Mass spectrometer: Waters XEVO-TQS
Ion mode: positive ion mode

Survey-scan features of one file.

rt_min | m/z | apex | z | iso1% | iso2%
5.73 | 175.173 | 6.6e7 | - | - | -
5.73 | 174.795 | 6.4e7 | - | - | -
5.73 | 174.858 | 6.3e7 | - | - | -
5.73 | 174.732 | 6.3e7 | - | - | -
5.73 | 174.669 | 6.2e7 | - | - | -
5.77 | 175.300 | 6.3e7 | - | - | -
5.80 | 332.623 | 1.3e8 | - | - | -
6.00 | 332.623 | 1.3e8 | - | - | -
6.03 | 203.160 | 7.0e7 | - | - | -
6.03 | 202.971 | 7.0e7 | 2 | 44 | -
6.03 | 203.097 | 6.8e7 | 2 | 17 | -
6.03 | 202.908 | 6.8e7 | - | - | -
6.03 | 203.034 | 6.7e7 | 2 | 31 | -
6.03 | 203.223 | 6.6e7 | - | - | -
6.03 | 203.349 | 6.3e7 | - | - | -
6.03 | 203.286 | 6.2e7 | - | - | -
6.03 | 202.845 | 6.0e7 | - | - | -
6.13 | 142.584 | 1.3e8 | - | - | -
6.13 | 142.647 | 1.3e8 | - | - | -
6.13 | 142.711 | 1.3e8 | - | - | -
6.13 | 142.774 | 1.3e8 | - | - | -
6.13 | 142.837 | 1.3e8 | - | - | -
6.13 | 142.900 | 1.3e8 | - | - | -
6.13 | 142.963 | 1.3e8 | - | - | -
6.13 | 143.026 | 1.3e8 | - | - | -
6.13 | 143.089 | 1.3e8 | - | - | -
6.13 | 143.152 | 1.3e8 | - | - | -
6.13 | 143.215 | 1.3e8 | - | - | -
6.13 | 143.278 | 1.3e8 | - | - | -
6.13 | 143.341 | 1.3e8 | - | - | -
6.13 | 142.521 | 1.0e8 | - | - | -
6.13 | 124.997 | 8.1e7 | - | - | -
6.13 | 125.060 | 8.0e7 | - | - | -
6.13 | 125.249 | 7.9e7 | - | - | -
6.13 | 125.123 | 7.8e7 | - | - | -
6.13 | 124.934 | 7.7e7 | - | - | -
6.13 | 124.745 | 7.0e7 | - | - | -
6.13 | 124.682 | 6.1e7 | - | - | -
6.17 | 143.404 | 1.3e8 | - | - | -
6.17 | 143.467 | 1.3e8 | - | - | -
6.17 | 143.530 | 8.3e7 | - | - | -
6.17 | 125.312 | 8.1e7 | - | - | -
6.17 | 125.186 | 7.8e7 | - | - | -
6.17 | 124.871 | 7.7e7 | - | - | -
6.17 | 124.808 | 7.5e7 | - | - | -
6.17 | 125.376 | 5.9e7 | - | - | -
6.20 | 320.270 | 6.1e7 | - | - | -
6.20 | 319.954 | 6.1e7 | 2 | 51 | -
6.23 | 320.080 | 7.0e7 | - | - | -
6.23 | 320.207 | 6.7e7 | - | - | -
6.23 | 320.143 | 6.6e7 | - | - | -
6.23 | 320.017 | 6.6e7 | 2 | 30 | -
6.23 | 319.891 | 6.6e7 | 2 | 64 | -
6.23 | 319.828 | 5.9e7 | - | - | -
6.23 | 319.702 | 5.5e7 | - | - | -
6.30 | 332.623 | 1.3e8 | - | - | -
6.43 | 131.805 | 1.3e8 | - | - | -
6.43 | 131.868 | 1.3e8 | - | - | -
6.43 | 131.931 | 1.3e8 | - | - | -
6.43 | 131.994 | 1.3e8 | - | - | -
6.43 | 132.057 | 1.3e8 | - | - | -
6.43 | 132.120 | 1.3e8 | - | - | -
6.43 | 132.183 | 1.3e8 | - | - | -
6.43 | 132.247 | 1.3e8 | - | - | -
6.43 | 132.310 | 1.3e8 | - | - | -
6.43 | 132.373 | 1.3e8 | - | - | -
6.43 | 132.436 | 1.3e8 | - | - | -
6.43 | 131.742 | 1.3e8 | - | - | -
6.43 | 131.679 | 1.3e8 | - | - | -
6.43 | 131.553 | 1.3e8 | - | - | -
6.43 | 131.616 | 1.3e8 | - | - | -
6.43 | 281.949 | 1.3e8 | - | - | -
6.43 | 281.886 | 1.3e8 | - | - | -
6.43 | 281.822 | 1.3e8 | - | - | -
6.43 | 281.759 | 1.3e8 | - | - | -
6.43 | 281.696 | 1.3e8 | - | - | -
6.43 | 281.633 | 1.3e8 | - | - | -
6.43 | 282.453 | 1.3e8 | 2 | 34 | -
6.43 | 282.327 | 1.3e8 | 2 | 32 | -
6.43 | 282.264 | 1.3e8 | 2 | 36 | -
6.43 | 282.201 | 1.3e8 | 2 | 46 | -
6.43 | 282.138 | 1.3e8 | 2 | 56 | -
6.43 | 282.075 | 1.3e8 | - | - | -
6.43 | 282.012 | 1.3e8 | - | - | -
6.43 | 282.390 | 1.3e8 | 2 | 32 | -
6.43 | 282.516 | 1.3e8 | 2 | 37 | -
6.43 | 282.579 | 1.1e8 | 2 | 40 | -
6.43 | 113.651 | 7.7e7 | - | - | -
6.43 | 150.149 | 6.3e7 | - | - | -
6.43 | 150.212 | 6.2e7 | - | - | -
6.43 | 149.960 | 6.1e7 | - | - | -
6.43 | 150.275 | 6.0e7 | - | - | -
6.43 | 149.770 | 6.0e7 | - | - | -
6.43 | 149.834 | 5.9e7 | - | - | -
6.43 | 149.897 | 5.9e7 | - | - | -
6.43 | 150.023 | 5.8e7 | - | - | -
6.43 | 150.086 | 5.6e7 | - | - | -
6.43 | 149.707 | 5.5e7 | - | - | -
6.47 | 452.243 | 1.3e8 | 2 | 29 | -
6.47 | 452.180 | 1.3e8 | 2 | 31 | -
